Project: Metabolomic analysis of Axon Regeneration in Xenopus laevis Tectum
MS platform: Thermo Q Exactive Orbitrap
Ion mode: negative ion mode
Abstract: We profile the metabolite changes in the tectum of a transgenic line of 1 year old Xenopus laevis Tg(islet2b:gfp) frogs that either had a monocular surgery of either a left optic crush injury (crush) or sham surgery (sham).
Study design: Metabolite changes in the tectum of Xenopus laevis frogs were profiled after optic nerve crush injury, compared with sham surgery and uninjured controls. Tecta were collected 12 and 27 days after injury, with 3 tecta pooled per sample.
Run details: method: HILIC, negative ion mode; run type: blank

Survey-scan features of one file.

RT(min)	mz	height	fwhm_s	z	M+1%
6.98	308.9165	2.0e3	19	-	-
6.98	150.9407	1.7e3	27	-	-
6.98	364.8780	1.4e3	8	-	-
6.98	286.8618	1.4e3	9	-	-
6.98	188.9326	1.3e3	14	-	-
6.98	394.8910	1.3e3	13	-	-
6.98	218.9632	1.2e3	24	-	-
6.98	119.0339	1.0e3	13	-	-
6.98	140.9118	9.9e2	25	-	-
6.98	214.1347	8.6e2	13	-	-
6.98	432.8655	7.7e2	17	-	-
6.98	182.0220	7.5e2	13	-	-
6.98	210.8420	7.2e2	13	-	-
6.98	144.9909	4.9e2	22	-	-
7.01	208.0643	2.0e4	11	-	-
7.01	80.9736	1.9e4	16	-	-
7.01	170.9435	1.3e4	9	-	-
7.01	105.0182	8.8e3	9	-	-
7.01	82.9529	7.4e3	8	-	-
7.01	210.0614	7.1e3	13	-	-
7.01	104.9527	7.1e3	11	-	-
7.01	92.9268	5.5e3	8	-	-
7.01	189.9310	5.3e3	9	-	-
7.01	248.8871	4.6e3	11	-	-
7.01	218.0932	4.5e3	9	-	-
7.01	306.9194	4.4e3	9	-	-
7.01	113.9879	4.3e3	13	-	-
7.01	228.9027	4.3e3	11	-	-
7.01	172.9406	4.3e3	9	-	-
7.01	160.9146	4.2e3	11	-	-
7.01	384.9358	4.1e3	13	-	-
7.01	240.9287	3.3e3	14	-	-
7.01	94.9239	3.0e3	9	-	-
7.01	196.9465	2.8e3	14	-	-
7.01	452.9231	1.9e3	17	-	-
7.01	256.0496	1.9e3	13	-	-
7.01	197.9628	7.1e2	28	-	-
7.01	308.8431	6.9e2	13	-	-
7.01	207.8364	5.2e2	16	-	-
7.01	789.5754	5.2e2	20	-	-
7.01	121.9430	5.0e2	13	-	-
7.01	87.7336	3.8e2	6	-	-
7.04	84.9499	2.0e3	16	-	-
7.04	107.9927	1.3e3	11	-	-
7.04	75.0075	8.7e2	6	-	-
7.04	510.8818	6.0e2	17	-	-
7.06	296.8905	2.7e3	13	-	-
7.06	192.9284	1.9e3	14	-	-
7.06	87.7269	6.7e2	73	-	-
7.09	170.8701	2.2e4	9	-	-
7.09	134.8639	1.5e4	6	-	-
7.09	172.8672	1.2e4	9	-	-
7.09	238.9316	1.1e4	13	-	-
7.09	316.9481	1.1e4	13	-	-
7.09	180.8990	1.0e4	9	-	-
7.09	258.9161	9.5e3	13	-	-
7.09	158.8459	8.9e3	8	-	-
7.09	128.9586	8.3e3	8	-	-
7.09	136.8621	6.4e3	13	-	-
7.09	326.9036	5.6e3	13	-	-
7.09	174.9554	5.5e3	11	-	-
7.09	127.0003	4.8e3	11	-	-
7.09	146.9377	4.5e3	5	-	-
7.09	129.9747	3.4e3	9	-	-
7.09	204.9437	3.4e3	17	-	-
7.09	161.8416	3.3e3	14	-	-
7.09	264.9347	2.9e3	13	-	-
7.09	179.9021	2.9e3	16	-	-
7.09	128.8770	2.7e3	9	-	-
7.09	332.9223	2.6e3	11	-	-
7.09	208.9343	2.2e3	13	-	-
7.09	184.8859	2.2e3	28	-	-
7.09	119.9459	2.1e3	13	-	-
7.09	330.9639	2.0e3	23	-	-
7.09	152.8828	1.8e3	16	-	-
7.09	262.9763	1.8e3	20	-	-
7.09	298.8877	1.7e3	25	-	-
7.09	181.8992	1.3e3	25	-	-
7.09	288.8589	1.3e3	25	-	-
7.09	237.8614	1.2e3	14	-	-
7.09	366.8750	1.1e3	11	-	-
7.09	272.9319	1.1e3	17	-	-
7.09	188.9712	9.8e2	11	-	-
7.09	249.9420	5.8e2	8	-	-
7.11	789.5115	6.8e2	14	-	-
7.19	80.9736	2.1e4	6	-	-
7.19	102.9556	1.3e4	6	-	-
7.19	170.8701	5.8e3	6	-	-
7.19	92.9268	4.1e3	8	-	-
7.19	172.8672	3.9e3	6	-	-
7.19	87.7240	6.6e2	11	-	-
7.22	70.6079	2.9e2	13	-	-
7.25	87.7207	3.5e2	13	-	-
7.27	134.8640	1.3e4	6	-	-
7.27	170.9435	1.2e4	6	-	-
7.27	316.9481	1.1e4	6	-	-
7.27	180.8990	9.7e3	5	-	-
7.27	128.9585	8.7e3	6	-	-
7.27	238.9316	8.3e3	5	-	-
7.27	258.9161	8.2e3	5	-	-
7.27	158.8459	7.3e3	8	-	-
7.27	136.8621	5.7e3	6	-	-
7.27	174.9554	5.5e3	6	-	-
7.27	137.0082	5.3e3	9	-	-
7.27	146.9377	5.2e3	9	-	-
7.27	326.9036	5.0e3	9	-	-
7.27	172.9406	4.5e3	6	-	-
7.27	384.9359	4.5e3	6	-	-
7.27	126.8799	3.9e3	8	-	-
7.27	127.0002	3.7e3	8	-	-
7.27	204.9437	3.7e3	9	-	-
7.27	264.9347	3.5e3	6	-	-
7.27	166.8324	3.5e3	19	-	-
7.27	257.9192	3.5e3	6	-	-
7.27	182.8961	3.3e3	27	-	-
7.27	306.9195	3.2e3	6	-	-
7.27	228.9028	3.1e3	9	-	-
7.27	196.9466	3.0e3	6	-	-
7.27	316.8747	2.7e3	31	-	-
7.27	136.8609	2.6e3	20	-	-
7.27	374.9069	2.5e3	8	-	-
7.27	330.9640	2.1e3	8	-	-
7.27	192.9284	2.1e3	11	-	-
7.27	174.8642	2.1e3	9	-	-
7.27	262.9763	2.0e3	9	-	-
7.27	136.9088	1.9e3	17	-	-
7.27	114.9887	1.9e3	35	-	-
7.27	394.8909	1.7e3	14	-	-
7.27	306.8458	1.5e3	9	-	-
7.27	442.8942	1.4e3	11	-	-
7.27	187.8604	1.4e3	17	-	-
7.27	340.9190	1.3e3	9	-	-
7.27	203.9468	1.3e3	9	-	-
7.27	194.9148	1.2e3	17	-	-
7.27	168.8748	1.2e3	22	-	-
7.27	200.1189	1.1e3	22	-	-
7.27	138.8592	8.6e2	35	-	-
7.27	87.7262	7.2e2	9	-	-
7.27	373.8364	4.8e2	22	-	-
7.30	789.5345	6.9e2	11	-	-
7.35	256.9207	4.5e2	13	-	-
7.40	132.8668	1.6e4	14	-	-
7.40	102.9556	1.4e4	9	-	-
7.40	190.9279	1.3e4	9	-	-
7.40	105.0182	7.5e3	9	-	-
7.40	92.9268	3.6e3	6	-	-
7.40	520.9108	1.1e3	69	-	-
7.40	112.9865	1.1e3	11	-	-
7.40	240.8553	7.6e2	35	-	-
7.40	254.9058	7.1e2	19	-	-
7.40	219.0965	4.6e2	20	-	-
7.40	322.8933	4.1e2	25	-	-
7.43	87.7288	6.5e2	41	-	-
7.48	260.9165	7.6e2	35	-	-
7.48	87.7262	7.1e2	42	-	-
7.48	170.8326	5.7e2	16	-	-
7.48	165.8358	4.7e2	16	-	-
7.53	91.0042	1.5e3	11	-	-
7.53	87.7261	6.6e2	75	-	-
7.56	134.8639	8.2e3	12	-	-
7.56	128.9585	3.8e3	8	-	-
7.56	137.0082	2.7e3	5	-	-
7.56	208.9342	2.0e3	20	-	-
7.56	286.8618	1.0e3	13	-	-
7.56	288.8589	8.7e2	44	-	-
7.56	210.9313	8.4e2	14	-	-
7.56	142.9088	4.4e2	12	-	-
7.58	87.7284	7.7e2	24	-	-
7.58	155.8733	4.4e2	13	-	-
7.58	70.5873	2.5e2	9	-	-
7.61	102.9556	1.1e4	14	-	-
7.61	82.9529	4.2e3	6	-	-
7.61	92.9268	4.0e3	14	-	-
7.61	91.8756	5.1e2	9	-	-
7.63	134.8648	6.1e3	8	-	-
7.63	91.0038	1.4e3	14	-	-
7.63	366.8752	4.6e2	16	-	-
7.66	164.8353	1.8e4	9	-	-
7.66	132.8668	1.3e4	8	-	-
7.66	232.9146	7.1e2	22	-	-
7.66	228.9940	5.5e2	22	-	-
7.69	190.9279	1.3e4	13	-	-
7.69	180.8990	5.8e3	19	-	-
7.69	186.8830	7.3e2	24	-	-
7.69	421.2270	5.4e2	16	-	-
7.69	91.0256	3.4e2	14	-	-
7.74	82.9529	5.3e3	8	-	-
7.74	104.9527	4.8e3	33	-	-
7.77	82.9706	9.2e3	9	-	-
7.77	105.0182	4.6e3	5	-	-
7.77	94.9239	2.9e3	16	-	-
7.77	75.0072	9.3e2	20	-	-
7.82	789.5334	7.3e2	28	-	-
7.87	162.9816	6.0e2	31	-	-
7.87	789.5148	5.2e2	20	-	-
7.89	102.9556	1.1e4	8	-	-
7.89	134.8638	9.2e3	6	-	-
7.89	92.0058	5.9e3	6	-	-
7.89	189.9309	4.8e3	13	-	-
7.89	315.8778	5.1e2	11	-	-
